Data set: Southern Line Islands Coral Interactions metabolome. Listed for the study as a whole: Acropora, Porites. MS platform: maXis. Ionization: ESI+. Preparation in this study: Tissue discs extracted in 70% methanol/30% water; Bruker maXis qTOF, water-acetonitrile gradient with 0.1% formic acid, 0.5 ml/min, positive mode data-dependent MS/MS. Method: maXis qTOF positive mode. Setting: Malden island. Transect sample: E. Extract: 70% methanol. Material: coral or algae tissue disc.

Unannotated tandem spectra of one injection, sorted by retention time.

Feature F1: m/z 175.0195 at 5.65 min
big peaks (>50%): 100.9846 / 111.0424 / 129.1045 / 138.9894. mid-size peaks (10-50%): 90.9252 / 102.1159 / 116.9629 / 119.1190 / 134.9823 / 137.0786 / 139.0408 / 139.9908 / 150.9822 / 157.0045 / 158.1357 / 160.0009 / 160.1520 / 165.0633 / 166.9997. small peaks (<10%): 118.9952.

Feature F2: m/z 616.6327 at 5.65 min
big peaks (>50%): 117.1196 / 157.1660 / 175.1162 / 175.1768 / 221.1880 / 223.0748 / 261.0948 / 289.1995 / 313.1540 / 331.3394 / 340.9699 / 356.3072 / 373.3230 / 414.3806 / 432.4985 / 446.8008 / 446.9775 / 457.4961 / 461.1776 / 462.3282 / 501.4307 / 512.3787 / 523.5997 / 534.1646 / 539.0151 / 548.0408 / 557.3435 / 614.7148.

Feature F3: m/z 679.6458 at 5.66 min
big peaks (>50%): 679.6451. mid-size peaks (10-50%): 139.1066 / 232.0826 / 281.2161 / 311.3180 / 334.3643 / 357.9247 / 360.9738 / 403.3236 / 415.3036 / 454.2916 / 466.9921 / 532.9094 / 538.6824 / 551.9433 / 558.3825 / 561.2694 / 571.0399 / 581.4946 / 585.9332 / 589.2576 / 594.9098 / 625.5153 / 635.3206 / 637.5606 / 646.8516 / 654.3248 / 677.5721.

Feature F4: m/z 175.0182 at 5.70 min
big peaks (>50%): 157.0014 / 171.0106. mid-size peaks (10-50%): 103.1099 / 105.0961 / 115.0869 / 117.0986 / 120.9880 / 126.9978 / 134.9800 / 137.0064 / 138.9873 / 145.0159 / 147.0074 / 158.0031 / 159.1561.

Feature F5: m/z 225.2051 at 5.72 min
big peaks (>50%): 138.9979. mid-size peaks (10-50%): 51.9442 / 96.9669 / 98.9883 / 101.0146 / 101.9791 / 104.9880 / 113.0207 / 120.9880 / 124.0393 / 126.9828 / 130.9862 / 137.0603 / 140.9934 / 143.0666 / 145.0854 / 148.9957 / 149.0586 / 150.0567 / 157.0193 / 175.0226 / 178.0415 / 184.9597 / 185.0289 / 200.9824 / 210.1916.

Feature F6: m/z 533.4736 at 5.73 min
big peaks (>50%): 269.2463 / 293.2280 / 533.4732. mid-size peaks (10-50%): 123.0702 / 147.1136 / 231.1859 / 235.1950 / 239.1216 / 263.2121 / 265.2603 / 301.2510 / 317.0264 / 319.2417 / 326.9734 / 332.9573 / 343.2304 / 348.3456 / 349.0630 / 370.3254 / 390.1338 / 395.9345 / 401.2476 / 403.0758 / 403.9674 / 425.1123 / 448.3505 / 488.5838 / 513.0142.

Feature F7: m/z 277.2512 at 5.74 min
big peaks (>50%): 156.0128 / 198.9795 / 213.0553 / 217.0006. mid-size peaks (10-50%): 116.9629 / 118.9539 / 123.0570 / 125.0389 / 174.0511 / 174.9556 / 180.9697 / 199.9845 / 200.9767 / 203.1838 / 213.9744 / 218.2318 / 225.9678 / 235.0157 / 236.0199 / 237.1742 / 245.9067 / 253.8639 / 258.0579 / 269.0047. small peaks (<10%): 105.0961.

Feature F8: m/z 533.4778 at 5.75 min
big peaks (>50%): 124.1191 / 135.0239 / 140.9934 / 151.1239 / 159.1285 / 245.0367 / 250.2488 / 251.1817 / 263.1734 / 264.8649 / 277.2580 / 278.2532 / 279.2834 / 289.1826 / 305.2162 / 334.4008 / 334.9178 / 335.0089 / 348.8882 / 361.1289 / 411.4388 / 431.9274 / 447.3943 / 457.4706 / 476.9072 / 477.4029 / 509.4183 / 531.3483.

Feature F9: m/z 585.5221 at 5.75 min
big peaks (>50%): 423.4261. mid-size peaks (10-50%): 123.1144 / 133.1065 / 182.1417 / 203.8113 / 251.2668 / 254.1907 / 263.1928 / 276.2745 / 321.2721 / 331.3828 / 332.3531 / 356.9538 / 359.2363 / 367.3475 / 376.9275 / 396.9372 / 405.4130 / 422.3098 / 424.4395 / 444.3261 / 448.9449 / 460.2206 / 467.5084 / 480.9234 / 539.9213 / 557.3482 / 571.5014.

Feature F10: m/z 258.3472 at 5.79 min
big peaks (>50%): 82.9379 / 97.0218 / 98.9883 / 103.0796 / 121.1325 / 127.1264 / 132.1162 / 134.1303 / 134.9754 / 135.1188 / 136.9598 / 136.9924 / 146.0894 / 146.1380 / 148.9323 / 173.0860 / 173.9775 / 182.9917 / 190.0126 / 191.9877 / 196.9786 / 198.9860 / 200.9711 / 201.1307 / 203.0901 / 220.0009 / 226.0007 / 237.0145.

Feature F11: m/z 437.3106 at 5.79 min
big peaks (>50%): 437.3112. mid-size peaks (10-50%): 109.0941 / 123.0769 / 140.1815 / 153.1003 / 164.0088 / 171.1016 / 207.1438 / 207.1897 / 230.1731 / 232.1978 / 247.0911 / 256.9942 / 276.2712 / 277.2017 / 290.9046 / 300.2224 / 303.2373 / 316.9378 / 323.0084 / 327.2614 / 335.9531 / 345.3318 / 347.3247 / 395.3209 / 396.3188 / 404.2755 / 417.4319.

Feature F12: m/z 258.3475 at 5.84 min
big peaks (>50%): 120.9092 / 125.0790 / 133.1237 / 199.9734 / 237.0056. mid-size peaks (10-50%): 99.0973 / 141.0217 / 142.0518 / 145.0361 / 146.1375 / 154.9802 / 158.1415 / 161.1006 / 169.0612 / 183.0212 / 187.1589 / 194.0618 / 198.9726 / 200.9767 / 204.1467 / 205.1775 / 210.9541 / 214.2161 / 215.0851 / 235.1889 / 236.0016 / 239.1863 / 250.9325.

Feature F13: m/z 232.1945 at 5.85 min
big peaks (>50%): 188.1181. mid-size peaks (10-50%): 101.9812 / 107.1115 / 119.1038 / 120.8326 / 131.0796 / 132.1208 / 133.0996 / 134.0922 / 139.0408 / 144.1185 / 148.1512 / 148.9347 / 149.9250 / 157.0014 / 160.1160 / 161.1233 / 165.0300 / 167.1206 / 171.0677 / 175.1479 / 189.1232 / 194.9223 / 194.9640 / 198.9670 / 204.1532 / 207.1266 / 216.9956.

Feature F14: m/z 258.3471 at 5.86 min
big peaks (>50%): 133.1230. mid-size peaks (10-50%): 101.0026 / 104.9819 / 112.0663 / 119.1146 / 125.9598 / 131.1275 / 132.1117 / 136.9551 / 139.1160 / 142.0589 / 143.1333 / 146.1351 / 161.1713 / 171.0703 / 171.1536 / 177.0769 / 178.8046 / 181.1679 / 183.0777 / 196.9966 / 198.1424 / 198.9670 / 218.0025 / 218.9972 / 235.0882 / 249.1291 / 253.0179.

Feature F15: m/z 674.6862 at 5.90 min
big peaks (>50%): 115.1083 / 118.1261 / 165.1426 / 177.1609 / 219.1207 / 233.2363 / 424.9564 / 437.3083 / 461.0237 / 511.2979 / 528.4067 / 542.3243 / 555.5921 / 559.9640 / 561.5477 / 579.9069. mid-size peaks (10-50%): 117.1223 / 127.1421 / 147.1498 / 164.1184 / 315.1508 / 353.3602 / 367.2712 / 430.1670 / 438.3154 / 483.3097 / 624.4852 / 651.8832.

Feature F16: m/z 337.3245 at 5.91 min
big peaks (>50%): 337.3262. mid-size peaks (10-50%): 101.9028 / 107.1120 / 127.0717 / 127.1488 / 130.0902 / 136.1341 / 140.0354 / 145.9739 / 147.1498 / 159.0431 / 177.9380 / 182.9756 / 199.1524 / 209.0101 / 225.2086 / 233.9695 / 261.9510 / 265.2408 / 273.2161 / 276.9816 / 285.9759 / 291.0234 / 293.9408 / 294.9969 / 304.9103 / 309.0114 / 331.2633.

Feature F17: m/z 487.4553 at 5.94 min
big peaks (>50%): 487.4535. mid-size peaks (10-50%): 131.1161 / 161.1814 / 303.2408 / 352.9824 / 411.9760 / 452.9308. small peaks (<10%): 149.0605 / 166.1417 / 204.1467 / 235.1950 / 293.2859 / 301.2545 / 315.3240 / 342.9944 / 346.2313 / 368.9731 / 379.3156 / 379.9284 / 381.0505 / 392.9539 / 394.9450 / 404.3196 / 417.9729 / 428.4431 / 428.9683 / 437.9965 / 465.3032.

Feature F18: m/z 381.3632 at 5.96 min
big peaks (>50%): 171.1091 / 381.3615. mid-size peaks (10-50%): 99.0715 / 107.1136 / 123.1475 / 169.1466 / 170.9870 / 173.1219 / 180.9911 / 181.1277 / 185.0572 / 197.1406 / 207.1008 / 215.1523 / 241.1512 / 247.1224 / 249.0223 / 249.2202 / 267.1634 / 272.2004 / 295.2971 / 320.9903 / 321.2507 / 326.8871 / 329.9893 / 339.3436 / 371.3318 / 379.3273.

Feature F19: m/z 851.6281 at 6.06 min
big peaks (>50%): 437.3112. mid-size peaks (10-50%): 438.3158 / 439.3191. small peaks (<10%): 236.2218 / 237.2048 / 275.0386 / 297.2054 / 310.3214 / 391.8301 / 408.4163 / 416.3296 / 418.3922 / 435.3595 / 437.4218 / 438.3882 / 514.9817 / 547.3421 / 580.8900 / 581.3026 / 624.1421 / 631.4834 / 645.0809 / 658.9562 / 729.9283 / 751.8485 / 755.3073 / 755.3784 / 786.9777.

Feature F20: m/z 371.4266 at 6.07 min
big peaks (>50%): 268.3337. mid-size peaks (10-50%): 95.1099 / 105.0941 / 107.1095 / 121.1282 / 126.9267 / 131.0340 / 141.0548 / 148.1584 / 153.0412 / 168.8491 / 169.1311 / 182.2035 / 182.9431 / 190.9961 / 191.0759 / 205.0692 / 217.0073 / 225.9498 / 247.0880 / 273.0023 / 311.8415 / 316.9378 / 316.9980 / 318.9466 / 320.2917 / 326.3007 / 351.1747.

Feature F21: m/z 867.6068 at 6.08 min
big peaks (>50%): 453.2897. mid-size peaks (10-50%): 107.9930 / 135.0887 / 329.3243 / 375.4181 / 421.3165 / 434.3965 / 437.3181 / 438.3215 / 454.3114 / 455.2871 / 456.2963 / 577.4219 / 641.8394 / 647.4997 / 655.0634 / 655.2977 / 686.2681 / 690.9376 / 702.8865 / 705.9030 / 707.1410 / 722.2799 / 737.9144 / 747.0696 / 762.8478 / 775.5058 / 865.8510.

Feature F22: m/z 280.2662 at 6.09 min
big peaks (>50%): 224.1861. mid-size peaks (10-50%): 93.0634 / 105.0961 / 120.9836 / 121.0581 / 133.1019 / 139.0080 / 149.0732 / 150.0688 / 152.1486 / 170.9896 / 177.1105 / 189.2177 / 196.9702 / 198.9979 / 208.1104 / 209.1483 / 212.8985 / 215.1465 / 225.2040 / 227.1452 / 232.9901 / 233.1451 / 235.0119 / 237.0638 / 241.0152 / 273.9569 / 278.2299.

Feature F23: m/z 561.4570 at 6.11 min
big peaks (>50%): 561.4586. mid-size peaks (10-50%): 101.0826 / 104.1339 / 147.0207 / 153.1249 / 159.0381 / 164.9636 / 184.1215 / 203.1157 / 239.1832 / 278.2233 / 279.2269 / 295.3176 / 331.2524 / 344.0532 / 366.0744 / 366.4207 / 381.3458 / 396.4575 / 434.0978 / 461.3486 / 461.4170 / 464.3591 / 473.4102 / 505.3647 / 506.3759 / 508.9512 / 541.5876.

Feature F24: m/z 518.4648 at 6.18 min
big peaks (>50%): 184.1237. mid-size peaks (10-50%): 123.0702 / 123.1144 / 130.0856 / 169.1285 / 180.0791 / 183.0427 / 185.1249 / 219.1619 / 223.0569 / 223.1551 / 253.1413 / 263.9166 / 277.1487 / 311.3461 / 317.1930 / 321.3221 / 331.3430 / 335.3113 / 345.2172 / 359.3911 / 396.9729 / 405.0203 / 421.3696 / 429.1644 / 445.3043 / 450.8406 / 516.3422.

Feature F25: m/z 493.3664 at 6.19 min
big peaks (>50%): 123.1166 / 133.0973 / 135.0224 / 181.1277 / 184.1188 / 233.1755 / 246.9566 / 267.2187 / 277.2580 / 290.7179 / 391.8223 / 493.3685. mid-size peaks (10-50%): 115.1147 / 147.0702 / 148.0857 / 150.1737 / 175.1584 / 277.1917 / 291.1559 / 293.0439 / 303.2859 / 312.3479 / 348.3010 / 353.0759 / 359.3480 / 374.2042 / 379.0986 / 380.0215.

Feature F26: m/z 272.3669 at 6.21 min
big peaks (>50%): 102.9523 / 109.1274 / 115.9705 / 131.1069 / 135.1142 / 136.9645 / 140.9508 / 154.9877 / 159.1209 / 179.0815 / 184.0621 / 184.1215 / 193.0068 / 194.9668 / 198.0584 / 201.1348 / 219.1472 / 235.0150 / 246.2440. mid-size peaks (10-50%): 139.0033 / 199.0513 / 222.0147 / 223.9973 / 239.2509.

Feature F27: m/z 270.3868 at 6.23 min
big peaks (>50%): 123.1144 / 136.9715 / 139.9247 / 143.0380 / 163.0213 / 163.1102 / 174.9345 / 201.1856 / 238.1838 / 240.1878 / 244.9307. mid-size peaks (10-50%): 100.1283 / 115.0826 / 124.1435 / 133.0904 / 154.9827 / 205.1376 / 210.0243.

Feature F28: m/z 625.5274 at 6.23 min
big peaks (>50%): 607.5087 / 625.5237. mid-size peaks (10-50%): 136.0900 / 161.0500 / 207.0808 / 231.0830 / 253.1223 / 305.0528 / 311.2232 / 319.3200 / 328.6528 / 342.2812 / 364.1917 / 393.3170 / 401.3672 / 404.8881 / 437.3136 / 438.3151 / 479.3358 / 501.4174 / 524.3743 / 561.4478 / 576.1885 / 577.4171 / 580.4272 / 582.4406 / 604.7865 / 607.5673.

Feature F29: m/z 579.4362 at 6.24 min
big peaks (>50%): 353.3622 / 354.3721. mid-size peaks (10-50%): 137.0949 / 139.0385 / 179.1135 / 203.0589 / 212.1933 / 231.0659 / 234.2801 / 271.2391 / 303.0571 / 307.1981 / 329.1546 / 333.2988 / 347.2654 / 367.1225 / 390.1692 / 402.9519 / 460.9383 / 475.2804 / 487.3351 / 491.6552 / 499.5916 / 515.3522 / 539.8658 / 561.2553 / 575.2906 / 577.3740.

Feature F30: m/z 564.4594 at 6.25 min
big peaks (>50%): 505.3669 / 561.4559 / 562.4722. mid-size peaks (10-50%): 104.1345 / 127.0860 / 159.1586 / 177.0417 / 177.1635 / 184.1220 / 189.0590 / 201.2195 / 205.1832 / 249.2579 / 277.1188 / 291.7370 / 299.1783 / 321.2793 / 323.2374 / 374.0502 / 398.1874 / 458.7785 / 459.6742 / 506.3832 / 507.3833 / 510.4746 / 519.3816 / 560.2089 / 562.5434.
